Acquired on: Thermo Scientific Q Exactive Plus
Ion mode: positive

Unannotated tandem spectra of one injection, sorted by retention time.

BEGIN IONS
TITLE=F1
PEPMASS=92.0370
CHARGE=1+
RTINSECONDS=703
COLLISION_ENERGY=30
52.019 100
59.931 14
73.736 11
89.002 46
END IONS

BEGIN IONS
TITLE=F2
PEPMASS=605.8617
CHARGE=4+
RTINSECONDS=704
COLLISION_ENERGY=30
168.107 15
175.097 12
176.076 26
177.112 100
178.116 8
190.120 10
193.050 75
194.053 10
198.089 19
199.125 30
220.102 8
221.139 50
221.640 10
229.652 8
237.076 55
238.079 9
243.152 16
251.664 9
263.090 8
265.165 11
281.102 57
282.107 9
283.175 10
307.119 8
325.129 40
326.131 8
369.155 21
413.181 14
END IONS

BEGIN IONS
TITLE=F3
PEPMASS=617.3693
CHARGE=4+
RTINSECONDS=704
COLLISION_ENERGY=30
175.096 10
176.076 24
177.112 100
178.115 8
190.120 10
193.050 65
194.053 8
198.089 15
199.125 34
205.108 7
220.102 9
221.139 47
221.640 7
229.652 10
237.076 43
243.152 20
243.651 7
265.165 13
281.102 52
282.106 7
283.175 12
307.117 7
309.191 7
325.129 37
326.133 7
327.201 7
369.155 23
413.180 10
END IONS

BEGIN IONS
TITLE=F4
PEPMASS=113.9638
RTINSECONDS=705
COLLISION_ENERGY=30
53.474 77
68.849 77
70.491 100
71.899 74
108.994 79
END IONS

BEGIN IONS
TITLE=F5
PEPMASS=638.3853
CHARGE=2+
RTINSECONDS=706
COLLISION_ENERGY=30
88.023 25
89.060 100
102.068 22
103.039 7
110.036 97
110.538 13
117.091 11
124.081 16
131.070 9
133.086 83
134.089 5
146.094 13
149.024 19
155.099 8
168.107 8
176.076 10
177.112 40
193.050 25
198.089 7
199.125 11
221.139 16
237.076 14
243.152 7
265.165 5
281.102 15
301.155 7
325.129 10
369.154 6
END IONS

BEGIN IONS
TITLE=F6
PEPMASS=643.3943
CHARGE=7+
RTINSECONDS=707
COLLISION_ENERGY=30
309.192 23
317.160 8
317.704 7
323.113 14
325.129 100
326.133 20
327.201 22
351.145 8
353.217 20
367.140 9
369.155 57
370.158 12
371.229 14
397.244 9
413.181 30
415.256 10
457.207 17
459.284 10
501.235 9
503.306 10
591.362 7
635.390 7
643.398 8
679.411 7
696.429 7
723.438 9
767.471 7
811.487 9
END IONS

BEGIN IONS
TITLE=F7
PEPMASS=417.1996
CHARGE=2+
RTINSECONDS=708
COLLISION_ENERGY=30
89.060 11
133.086 5
162.032 2
184.044 23
184.546 5
193.049 4
195.122 3
206.057 100
206.559 22
303.116 10
303.617 3
311.629 3
325.128 23
325.630 6
333.642 4
385.092 7
399.327 2
429.117 5
473.145 4
END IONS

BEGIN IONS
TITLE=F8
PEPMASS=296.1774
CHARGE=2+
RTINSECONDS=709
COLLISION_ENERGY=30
60.081 20
67.055 12
69.070 4
79.055 11
81.070 15
85.029 100
86.032 5
88.039 8
91.054 9
93.070 12
95.086 13
105.070 9
107.086 7
109.101 7
117.070 5
119.086 9
121.101 8
131.086 7
133.101 6
135.117 5
144.102 6
145.101 5
147.117 5
159.117 5
200.628 4
235.667 8
296.178 16
327.232 6
END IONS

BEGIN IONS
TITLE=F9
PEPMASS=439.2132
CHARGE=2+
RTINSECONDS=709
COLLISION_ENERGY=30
67.862 4
89.060 16
133.086 7
149.024 2
162.031 3
184.044 27
184.546 5
193.049 6
195.123 3
206.058 100
206.559 22
303.115 4
325.129 19
325.631 6
333.642 5
347.142 18
347.644 6
355.655 4
385.092 10
386.095 2
422.187 2
429.118 6
473.145 6
517.172 2
END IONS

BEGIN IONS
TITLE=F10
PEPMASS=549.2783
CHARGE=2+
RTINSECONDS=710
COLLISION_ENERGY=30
80.055 7
87.044 18
88.023 14
89.060 65
102.068 6
110.036 61
110.538 6
133.086 41
149.024 41
177.112 16
184.044 7
193.050 100
194.053 8
206.058 19
237.076 43
281.103 8
325.129 6
341.066 7
359.076 6
385.092 40
386.095 7
427.225 11
429.118 26
430.122 5
435.739 16
436.241 6
531.760 7
888.481 7
END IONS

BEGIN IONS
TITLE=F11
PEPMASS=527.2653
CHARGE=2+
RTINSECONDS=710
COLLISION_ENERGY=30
73.029 18
80.055 7
87.044 21
88.023 12
89.060 78
102.068 8
110.036 61
110.538 7
117.091 6
131.070 7
133.086 47
149.023 39
177.112 17
184.044 11
193.050 100
194.053 8
206.058 32
206.560 8
237.076 49
281.102 9
325.128 6
385.092 38
405.212 15
413.725 21
414.228 8
429.118 25
509.746 6
844.451 8
END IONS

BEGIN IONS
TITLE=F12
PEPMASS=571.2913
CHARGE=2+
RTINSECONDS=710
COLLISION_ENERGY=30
87.044 17
88.023 11
89.060 74
102.068 6
110.036 60
133.086 48
149.023 36
177.112 15
184.044 9
193.049 100
194.053 7
206.057 27
237.076 49
281.102 9
341.065 7
359.076 6
385.092 40
386.095 6
429.118 42
430.122 7
449.238 8
457.751 16
473.144 6
545.259 6
553.772 16
554.274 7
696.438 8
932.507 7
END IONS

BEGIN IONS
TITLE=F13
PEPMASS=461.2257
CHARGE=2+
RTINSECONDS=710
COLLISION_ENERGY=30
89.060 24
110.036 2
133.086 11
149.023 3
162.031 3
177.112 3
184.044 28
184.546 5
193.049 7
206.057 100
206.559 22
325.129 13
325.630 4
333.641 3
341.065 2
347.142 24
347.643 8
355.655 8
356.157 3
369.154 14
369.657 4
377.668 5
385.092 13
386.094 3
429.117 8
444.197 4
473.144 7
517.171 3
END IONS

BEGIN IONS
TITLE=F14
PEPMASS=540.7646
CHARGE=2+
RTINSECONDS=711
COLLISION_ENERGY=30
80.055 8
87.044 19
88.023 16
89.060 86
102.067 9
110.036 69
110.538 8
117.091 6
133.086 49
149.023 44
162.031 5
177.112 18
184.044 15
193.050 100
194.053 10
206.058 52
206.559 10
207.064 5
221.139 6
237.076 51
281.102 11
325.128 7
341.065 5
385.092 23
427.225 9
429.118 24
435.738 11
888.479 5
END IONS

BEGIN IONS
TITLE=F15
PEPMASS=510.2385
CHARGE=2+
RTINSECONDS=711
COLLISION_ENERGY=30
73.029 8
87.044 13
88.023 9
89.060 62
97.425 4
101.060 11
110.036 40
110.538 6
117.091 4
133.086 35
149.023 26
162.031 11
176.076 4
177.112 14
184.044 32
184.546 5
193.050 46
194.053 4
198.089 5
206.058 100
206.559 26
237.076 26
272.097 4
281.102 9
325.128 5
385.091 19
429.118 16
473.144 8
END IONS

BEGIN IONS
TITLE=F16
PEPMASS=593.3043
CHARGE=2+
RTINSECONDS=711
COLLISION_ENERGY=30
87.044 23
88.023 13
89.060 88
102.068 9
110.036 62
124.081 8
133.086 59
149.024 40
177.112 22
180.102 12
184.044 13
193.050 100
194.053 8
206.058 39
206.559 7
221.139 10
237.076 49
281.102 11
303.171 12
341.066 8
385.092 40
429.118 52
430.122 8
473.144 9
479.766 9
575.786 17
576.287 7
740.464 9
END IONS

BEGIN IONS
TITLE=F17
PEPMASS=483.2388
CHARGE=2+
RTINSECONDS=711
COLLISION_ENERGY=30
89.060 30
117.091 16
133.086 13
162.113 21
175.133 8
177.112 4
184.044 21
184.547 4
193.049 7
206.058 100
206.559 23
233.175 3
325.129 7
347.142 14
347.643 7
355.655 6
369.155 21
369.657 8
377.668 10
378.170 4
385.092 14
391.168 9
391.671 4
399.681 6
429.118 8
466.212 5
473.144 9
517.171 5
END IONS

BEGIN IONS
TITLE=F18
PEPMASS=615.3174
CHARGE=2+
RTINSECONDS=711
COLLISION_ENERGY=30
87.044 29
88.023 15
89.060 100
102.068 12
110.036 68
110.538 9
124.081 9
133.086 70
149.024 41
177.112 26
184.044 14
193.050 95
194.053 8
206.058 44
206.559 8
221.139 10
237.076 45
281.102 11
325.129 7
341.066 9
359.076 7
385.092 46
386.096 7
429.118 57
430.122 9
473.145 10
597.799 13
784.491 9
END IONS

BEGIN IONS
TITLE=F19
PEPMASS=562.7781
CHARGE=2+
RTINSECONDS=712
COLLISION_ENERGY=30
80.055 11
87.044 27
88.023 13
89.060 100
102.068 12
110.036 68
110.538 8
117.091 7
124.081 9
131.070 7
133.086 65
149.024 38
177.112 24
184.044 26
193.050 87
199.125 7
206.058 89
206.559 14
221.139 7
237.076 43
281.102 13
325.129 8
385.092 26
386.095 6
429.118 29
430.123 7
449.240 7
473.144 9
END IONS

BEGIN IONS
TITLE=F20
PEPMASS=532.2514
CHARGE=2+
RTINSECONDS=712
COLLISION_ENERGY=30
80.055 4
87.044 14
88.023 7
89.060 67
101.060 12
102.068 5
110.036 31
110.538 4
133.086 45
149.024 18
162.031 12
177.112 15
184.044 32
184.546 7
193.050 38
194.053 4
206.058 100
206.559 21
221.139 4
228.070 3
237.076 20
272.096 4
281.102 8
325.129 5
385.092 18
429.119 14
473.145 8
517.173 4
END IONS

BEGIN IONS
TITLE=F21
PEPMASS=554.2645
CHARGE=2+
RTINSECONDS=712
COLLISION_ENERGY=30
80.055 13
87.044 31
88.023 15
89.060 100
101.060 11
102.068 14
110.036 56
110.538 6
117.091 6
124.081 10
131.070 7
133.086 67
146.093 6
149.024 30
162.031 12
177.112 28
184.044 35
184.546 7
193.050 56
206.058 97
206.559 20
221.139 8
237.076 27
281.102 11
325.129 7
385.092 22
429.118 25
473.144 11
END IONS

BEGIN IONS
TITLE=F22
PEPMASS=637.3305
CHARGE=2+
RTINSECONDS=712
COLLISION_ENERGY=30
88.023 14
89.060 100
102.068 15
110.036 66
110.538 7
117.091 8
124.081 11
131.070 7
133.086 79
149.023 37
162.031 7
177.112 32
184.044 20
193.050 79
199.125 7
206.058 53
206.559 11
221.139 14
237.076 40
281.102 12
325.129 7
341.066 8
385.092 39
429.118 57
430.122 9
473.144 14
619.812 14
828.516 10
END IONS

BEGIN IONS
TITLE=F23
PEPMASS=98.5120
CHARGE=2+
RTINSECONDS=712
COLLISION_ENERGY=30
50.328 7
55.055 16
56.943 16
57.935 47
66.638 6
67.919 22
67.923 36
70.065 15
72.938 40
79.055 44
81.070 100
87.004 59
88.004 11
90.948 17
94.054 7
95.756 8
98.512 22
113.964 32
115.964 8
125.822 7
131.974 14
148.938 7
154.991 8
170.405 7
END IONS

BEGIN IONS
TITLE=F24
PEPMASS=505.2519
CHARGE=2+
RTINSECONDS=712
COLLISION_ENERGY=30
73.029 6
87.044 6
89.060 43
110.036 10
133.086 23
149.023 4
162.031 4
177.112 7
184.044 26
184.546 4
193.049 11
206.057 100
206.559 23
325.128 6
347.142 9
369.154 14
369.655 4
377.668 8
385.092 16
391.167 11
391.669 4
399.681 10
413.180 5
421.694 4
429.118 9
473.143 8
488.225 5
517.169 4
END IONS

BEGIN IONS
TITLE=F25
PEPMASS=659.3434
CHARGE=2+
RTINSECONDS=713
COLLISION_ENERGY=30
102.068 18
110.036 64
110.538 8
117.091 12
124.081 14
131.070 8
133.086 100
146.094 9
149.023 31
162.031 7
177.112 42
184.044 24
193.049 67
199.125 10
206.058 71
206.559 16
221.139 20
237.076 35
243.151 7
281.102 13
325.128 8
385.092 39
429.118 57
430.121 9
473.144 16
641.824 12
650.830 8
872.543 10
END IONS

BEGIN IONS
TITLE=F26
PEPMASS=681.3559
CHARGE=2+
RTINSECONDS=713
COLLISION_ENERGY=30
102.068 20
110.036 65
110.538 9
117.091 11
124.081 14
131.070 9
133.086 100
146.094 9
149.023 41
162.031 8
177.112 40
184.044 28
193.050 78
199.125 9
206.058 70
206.559 15
221.139 19
237.076 36
281.102 13
325.128 9
341.066 9
385.092 41
386.095 7
429.118 59
430.122 10
473.144 18
663.839 8
916.568 8
END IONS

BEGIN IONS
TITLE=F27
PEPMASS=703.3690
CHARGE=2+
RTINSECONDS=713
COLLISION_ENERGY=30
102.068 18
103.039 7
110.036 55
110.538 8
117.091 12
124.081 13
131.070 9
133.086 100
146.094 8
149.024 36
162.031 7
177.112 43
184.044 26
193.050 60
199.125 11
206.058 77
206.559 15
221.139 19
237.076 31
281.102 13
325.128 8
385.092 36
429.118 48
430.122 9
473.145 17
517.171 7
685.852 7
703.370 10
END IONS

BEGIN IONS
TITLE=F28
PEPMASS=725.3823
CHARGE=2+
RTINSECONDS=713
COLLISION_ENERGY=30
102.068 19
110.036 54
117.091 14
124.081 13
131.070 11
133.086 100
146.094 9
149.024 38
162.031 8
177.112 44
184.044 27
193.050 70
199.125 10
206.058 76
206.559 16
221.139 21
237.076 33
243.152 7
281.102 13
325.129 8
341.066 9
385.092 46
386.095 10
429.119 54
430.122 11
473.145 20
517.171 8
725.380 10
END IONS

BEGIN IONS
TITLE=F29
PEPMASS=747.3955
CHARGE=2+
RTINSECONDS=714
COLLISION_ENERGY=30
110.036 49
117.091 14
124.081 11
131.070 10
133.086 100
146.094 8
149.023 33
162.031 10
175.097 8
177.112 45
184.044 30
193.050 64
199.125 11
206.058 76
206.559 17
221.139 21
237.076 28
281.103 12
325.128 8
341.066 9
385.092 42
386.095 8
429.118 45
430.121 9
473.145 20
517.171 8
738.882 9
747.396 15
END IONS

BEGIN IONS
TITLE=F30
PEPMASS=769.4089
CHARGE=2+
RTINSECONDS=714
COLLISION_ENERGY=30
110.036 43
113.060 8
117.091 13
124.081 11
131.070 10
133.086 100
149.023 34
162.031 9
177.112 45
184.044 30
193.050 69
194.053 8
199.125 9
206.058 77
206.559 18
221.139 20
237.076 30
281.102 11
341.066 10
359.077 8
385.092 50
386.095 12
429.118 56
430.122 13
473.144 24
517.171 10
760.898 9
769.411 18
END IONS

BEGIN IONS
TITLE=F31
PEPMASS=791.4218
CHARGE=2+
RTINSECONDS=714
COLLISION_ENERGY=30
110.036 38
117.091 14
124.081 10
131.070 10
133.086 100
146.094 8
149.023 34
162.031 9
177.112 42
184.044 29
193.050 60
199.126 8
206.058 68
206.559 17
221.139 19
237.076 28
281.102 13
325.129 8
341.066 10
385.092 47
386.095 9
429.118 57
430.122 12
473.145 23
517.171 10
782.909 10
783.411 8
791.423 22
END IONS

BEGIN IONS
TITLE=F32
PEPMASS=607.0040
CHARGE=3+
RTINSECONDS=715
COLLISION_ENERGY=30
131.070 4
133.086 50
146.094 4
149.024 20
155.099 3
162.031 11
175.097 4
177.112 24
184.044 31
184.546 5
193.050 40
194.053 5
199.126 7
206.058 100
206.559 23
207.061 4
221.139 11
237.076 16
281.103 7
325.129 6
341.066 4
369.155 4
385.092 23
386.095 5
429.119 18
430.122 5
473.145 10
517.173 4
END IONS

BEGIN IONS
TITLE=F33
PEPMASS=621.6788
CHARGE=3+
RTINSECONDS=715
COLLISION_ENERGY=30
131.070 4
133.086 45
146.094 6
149.024 16
155.099 5
162.031 10
175.097 3
177.112 25
184.044 30
184.546 5
193.050 35
194.053 4
199.125 6
206.058 100
206.559 19
207.062 5
221.139 11
237.076 15
243.152 4
281.102 6
283.176 4
325.129 5
385.092 21
386.095 4
429.119 17
430.123 4
473.145 10
517.170 4
END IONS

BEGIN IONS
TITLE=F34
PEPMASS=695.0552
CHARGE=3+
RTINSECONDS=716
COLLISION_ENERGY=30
146.094 6
149.023 18
155.099 5
162.031 12
168.107 4
175.097 5
177.112 31
184.044 31
184.546 7
193.050 38
199.125 9
206.058 100
206.559 24
207.061 5
221.139 16
237.076 18
243.152 5
265.165 5
281.102 10
325.129 8
369.155 5
385.092 27
386.095 6
429.118 25
430.122 5
473.144 14
517.170 7
689.381 5
END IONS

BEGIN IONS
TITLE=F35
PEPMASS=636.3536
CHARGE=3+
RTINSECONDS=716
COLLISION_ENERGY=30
133.086 45
134.089 3
146.094 4
149.023 13
155.099 4
162.031 11
168.107 3
177.112 24
184.044 30
184.546 7
193.050 26
199.125 6
206.058 100
206.559 25
207.061 5
221.139 11
237.076 11
243.151 3
281.102 7
325.128 5
359.076 3
369.155 3
385.092 19
386.095 5
429.118 15
430.121 3
473.144 10
517.171 4
END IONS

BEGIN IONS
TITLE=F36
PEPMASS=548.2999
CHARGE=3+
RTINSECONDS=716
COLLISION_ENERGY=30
124.081 4
131.070 3
133.086 39
134.089 3
149.023 8
155.099 3
162.031 9
177.112 17
184.044 27
184.546 7
193.050 15
199.125 4
206.058 100
206.559 24
207.060 5
221.138 7
237.076 5
243.151 3
272.097 3
281.102 3
325.129 4
369.154 4
385.092 15
386.096 3
413.180 3
429.119 8
473.144 8
517.170 4
END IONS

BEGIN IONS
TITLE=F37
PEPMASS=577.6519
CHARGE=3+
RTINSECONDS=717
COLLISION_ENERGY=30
124.081 6
131.070 4
133.086 44
134.089 3
146.094 3
149.023 11
155.099 4
162.031 10
175.096 3
177.112 20
184.044 31
184.546 6
193.050 21
199.125 5
206.058 100
206.559 24
207.061 5
221.139 8
237.076 6
281.102 5
325.129 4
359.076 3
369.154 3
385.092 17
386.097 3
429.118 10
473.144 8
517.171 4
END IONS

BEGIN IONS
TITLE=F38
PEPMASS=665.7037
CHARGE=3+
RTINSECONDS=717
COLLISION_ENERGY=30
146.094 6
149.023 16
155.099 4
162.031 11
168.107 4
175.097 4
177.112 28
184.044 31
184.546 6
193.050 32
199.125 9
206.058 100
206.559 24
207.063 5
221.139 14
237.076 15
243.152 4
281.102 9
283.175 4
325.129 6
341.066 4
369.155 4
385.092 21
386.095 5
429.118 15
430.121 3
473.145 10
517.171 4
END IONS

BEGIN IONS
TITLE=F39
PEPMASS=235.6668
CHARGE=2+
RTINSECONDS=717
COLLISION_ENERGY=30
60.081 30
67.055 11
67.838 20
67.842 12
69.070 7
79.055 11
81.070 16
85.029 100
91.054 10
93.070 12
95.085 21
97.427 15
105.070 11
107.085 9
109.102 7
117.070 8
119.086 10
121.101 9
131.086 10
133.101 10
144.102 13
145.101 10
162.112 14
171.117 7
173.132 7
174.612 8
194.629 7
235.667 30
END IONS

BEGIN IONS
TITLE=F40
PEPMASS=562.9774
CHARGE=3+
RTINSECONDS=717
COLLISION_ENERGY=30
117.091 3
124.081 5
131.070 5
133.086 42
134.089 3
149.024 13
155.099 4
162.031 10
175.096 3
177.112 18
184.044 30
184.546 7
193.050 20
199.125 4
206.058 100
206.559 29
207.061 5
221.139 8
237.076 7
272.097 3
281.102 5
325.129 4
369.155 3
385.092 18
386.096 4
429.119 9
473.146 8
517.171 4
END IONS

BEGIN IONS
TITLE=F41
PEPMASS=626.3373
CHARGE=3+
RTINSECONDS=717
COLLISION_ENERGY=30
131.070 5
133.086 48
134.089 3
146.094 5
149.024 14
155.099 4
162.031 10
175.097 4
177.112 27
184.044 29
184.546 7
193.050 25
199.125 7
206.058 100
206.559 20
207.061 5
221.139 12
237.076 11
243.152 4
272.097 3
281.102 7
325.129 5
341.065 3
369.154 4
385.092 16
429.119 9
473.145 8
517.169 3
END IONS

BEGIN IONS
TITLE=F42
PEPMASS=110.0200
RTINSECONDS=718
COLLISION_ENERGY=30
76.404 100
96.761 96
107.856 88
108.131 86
END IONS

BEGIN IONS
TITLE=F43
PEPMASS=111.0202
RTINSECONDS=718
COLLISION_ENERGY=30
55.560 18
64.306 16
68.310 100
75.479 17
77.095 17
97.424 44
END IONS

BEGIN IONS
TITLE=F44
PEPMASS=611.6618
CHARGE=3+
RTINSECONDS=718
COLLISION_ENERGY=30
131.070 6
133.086 57
134.089 5
146.094 6
149.024 18
155.099 5
162.031 14
168.107 4
175.096 4
177.112 28
184.044 33
184.546 7
193.050 28
199.126 9
206.058 100
206.559 22
207.061 6
221.139 13
237.076 11
272.097 4
281.103 9
283.176 5
325.129 7
385.092 16
429.119 9
473.145 10
517.170 4
594.443 6
END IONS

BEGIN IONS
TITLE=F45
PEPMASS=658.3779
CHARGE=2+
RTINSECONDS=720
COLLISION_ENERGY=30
102.068 25
103.039 16
110.036 68
110.538 8
117.091 18
124.081 21
131.070 10
133.086 100
146.094 11
149.023 29
155.099 10
162.031 15
168.107 8
177.112 48
184.044 33
184.546 7
193.050 43
199.125 13
206.058 91
206.559 22
221.139 19
237.076 19
243.152 7
281.102 13
302.079 7
325.129 9
385.092 15
429.118 9
END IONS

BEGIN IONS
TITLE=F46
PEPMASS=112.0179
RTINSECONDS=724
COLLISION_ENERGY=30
69.084 100
69.087 82
108.053 37
108.939 45
END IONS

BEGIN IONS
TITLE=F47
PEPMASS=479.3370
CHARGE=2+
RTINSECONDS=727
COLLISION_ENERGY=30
68.728 21
69.070 10
73.029 22
81.070 18
85.065 9
87.044 43
89.060 100
95.086 17
97.424 10
101.060 16
105.070 13
110.037 21
117.091 51
133.086 65
133.102 13
147.118 10
149.024 11
162.031 14
175.133 13
177.112 18
184.044 22
193.050 16
206.058 66
459.280 10
479.340 47
650.436 9
708.472 10
772.472 12
END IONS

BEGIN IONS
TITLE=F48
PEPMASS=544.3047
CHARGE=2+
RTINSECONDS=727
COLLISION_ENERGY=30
80.055 3
85.029 8
87.044 8
89.060 23
101.060 3
102.068 3
103.039 6
110.036 5
117.091 6
133.086 14
149.024 4
162.113 100
163.116 3
177.112 6
180.102 2
184.044 6
184.546 2
193.049 5
206.058 17
206.559 4
237.077 3
281.103 2
302.079 2
341.191 3
385.091 2
485.232 7
544.305 18
END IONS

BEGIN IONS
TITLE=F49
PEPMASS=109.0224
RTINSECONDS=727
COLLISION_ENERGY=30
53.911 81
66.354 83
71.944 82
79.573 94
83.556 86
91.489 100
END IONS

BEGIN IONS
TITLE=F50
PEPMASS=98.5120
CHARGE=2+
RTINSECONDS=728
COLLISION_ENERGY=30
53.039 10
54.661 7
55.055 10
55.935 12
56.943 46
57.935 77
65.247 6
68.727 28
70.066 11
71.930 11
72.938 100
79.055 53
81.070 80
87.004 91
88.004 10
90.948 38
96.009 33
97.010 19
98.512 36
108.958 10
113.964 75
115.964 14
116.972 13
131.974 50
154.991 13
164.446 6
177.826 7
END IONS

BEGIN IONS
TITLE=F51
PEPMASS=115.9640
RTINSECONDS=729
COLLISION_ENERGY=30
61.981 24
68.627 100
74.545 23
89.258 27
97.425 55
105.237 24
112.112 26
END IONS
